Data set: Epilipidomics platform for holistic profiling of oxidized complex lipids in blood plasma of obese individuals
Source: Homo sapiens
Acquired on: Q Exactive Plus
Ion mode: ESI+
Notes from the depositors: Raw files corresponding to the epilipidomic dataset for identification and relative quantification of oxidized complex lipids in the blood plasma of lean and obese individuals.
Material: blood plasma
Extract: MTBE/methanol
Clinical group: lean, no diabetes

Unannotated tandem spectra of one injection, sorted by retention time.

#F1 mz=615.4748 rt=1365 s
# Ion m/z,I
57.0707,83
89.0604,100
150.0082,57
186.9819,55
335.1532,62
473.6680,62
475.7051,79
528.7145,65
549.7743,59

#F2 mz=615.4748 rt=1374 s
# Ion m/z,I
89.0602,100
183.9052,59
193.9086,54
289.9758,57
436.9632,64
451.0402,58
456.8857,56

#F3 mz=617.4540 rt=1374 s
# Ion m/z,I
51.8871,6
70.6638,5
71.5657,100
86.0968,12
93.5180,6
97.7049,25
543.6536,6
548.3081,5

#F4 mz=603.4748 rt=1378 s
# Ion m/z,I
55.0552,85
57.0707,61
65.0854,35
67.0551,46
69.0707,96
81.0707,100
83.0862,79
93.0702,53
95.0862,98
97.1017,42
107.0861,39
109.1016,55
234.7876,38
258.0742,39
339.1959,34
371.9839,38
418.7737,40
593.5029,41

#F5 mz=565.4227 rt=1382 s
# Ion m/z,I
57.0707,91
57.9597,43
95.0859,89
98.9552,49
282.2770,80
310.3100,100
398.0424,43
399.4081,44
461.1607,51
512.9713,47
555.8239,49

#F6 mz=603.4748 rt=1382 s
# Ion m/z,I
55.0552,70
57.0707,59
67.0551,56
69.0704,100
81.0705,87
83.0859,61
90.0688,39
95.0858,75
97.1015,49
107.0852,38
235.1286,36
236.2465,36
432.3765,40
545.9225,43

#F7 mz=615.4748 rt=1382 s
# Ion m/z,I
57.0707,91
71.0862,45
83.9693,44
84.9115,61
89.0601,100
95.0860,59
454.4739,52

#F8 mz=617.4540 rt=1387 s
# Ion m/z,I
69.0707,100
81.0704,69
206.1934,51
439.8737,70
571.1204,57

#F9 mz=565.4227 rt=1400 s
# Ion m/z,I
57.0707,49
69.0704,41
71.0861,48
81.0707,94
83.0861,45
95.0858,98
205.8425,41
282.2781,100
287.3135,41
310.3083,39

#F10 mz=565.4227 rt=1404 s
# Ion m/z,I
57.0708,100
67.0550,54
67.9600,44
71.0867,42
81.0708,69
83.0860,50
95.0861,78
109.1020,60
122.0176,49
139.8751,58
282.2787,82
310.3096,96
465.4866,45
554.1532,56

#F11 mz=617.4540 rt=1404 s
# Ion m/z,I
86.0970,100
302.7292,63
322.1933,43
495.0859,53

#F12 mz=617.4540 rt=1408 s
# Ion m/z,I
69.0708,80
86.0969,100
89.0603,54
93.0702,56
103.0398,53
126.8431,55
287.9334,56

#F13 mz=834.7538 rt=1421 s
# Ion m/z,I
67.0548,33
71.0860,49
81.0705,48
86.0683,30
91.0579,100
109.1011,37
148.9696,35
184.0734,45
457.9991,34
528.1887,39
537.5581,38
629.2095,43
747.2586,37

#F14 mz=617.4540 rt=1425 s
# Ion m/z,I
69.0704,35
81.0706,48
86.0969,64
95.0862,41
116.0285,31
120.0480,31
205.0333,31
247.1300,100
248.1339,58
485.1942,39
489.4088,33

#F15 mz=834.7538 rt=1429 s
# Ion m/z,I
58.0690,36
67.0550,38
77.0674,34
81.0704,75
83.0865,39
91.0578,100
95.0864,74
96.9592,42
109.1014,56
131.1407,32
167.0569,43
184.0728,51
188.9091,41
199.1807,37
222.8351,36
330.0731,37
427.9360,44

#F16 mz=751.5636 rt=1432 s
# Ion m/z,I
57.0709,4
86.0970,100
87.1004,13
95.0861,4
228.0588,6

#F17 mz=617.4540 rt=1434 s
# Ion m/z,I
159.1136,72
172.0989,90
247.1319,84
265.8166,86
278.0876,75
304.9722,100
543.1591,78
587.0165,94
602.4053,96

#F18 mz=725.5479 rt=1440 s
# Ion m/z,I
60.0565,100
60.0816,13
69.0707,4
77.9697,6
81.0703,7
154.0767,4
181.2188,4
228.1779,7
675.3762,4

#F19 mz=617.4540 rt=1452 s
# Ion m/z,I
69.0708,100
81.0703,83
115.9810,71
127.9120,74
191.8489,63
340.0740,79
373.3756,78
585.7518,78

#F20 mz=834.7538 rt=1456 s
# Ion m/z,I
68.0423,47
89.1073,47
91.0579,83
134.1705,57
138.9937,51
166.1856,52
167.0552,61
184.0735,100
463.9593,67
556.1728,49
570.0361,63
647.4912,46
673.6474,51

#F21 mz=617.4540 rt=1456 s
# Ion m/z,I
86.0971,100
120.8515,54
455.1589,59
499.5742,59

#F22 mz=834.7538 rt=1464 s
# Ion m/z,I
77.0634,38
81.0704,58
91.0578,88
104.0421,30
184.0729,100

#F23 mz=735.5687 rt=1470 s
# Ion m/z,I
57.0707,100
79.0545,74
85.1017,53
87.1081,48
94.0740,45
102.0260,46
155.1803,45
219.9157,49
352.2235,55
723.9350,56

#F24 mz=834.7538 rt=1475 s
# Ion m/z,I
71.0233,39
91.0578,100
167.8619,37
178.0410,41
184.0738,88
202.0981,41
776.7969,43

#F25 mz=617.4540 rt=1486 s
# Ion m/z,I
71.5538,100
84.6309,7
95.6765,5
97.7086,14
137.6110,6
160.7422,5
534.3485,6

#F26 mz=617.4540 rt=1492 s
# Ion m/z,I
86.0971,100
91.0157,84
545.1599,79
555.8109,85
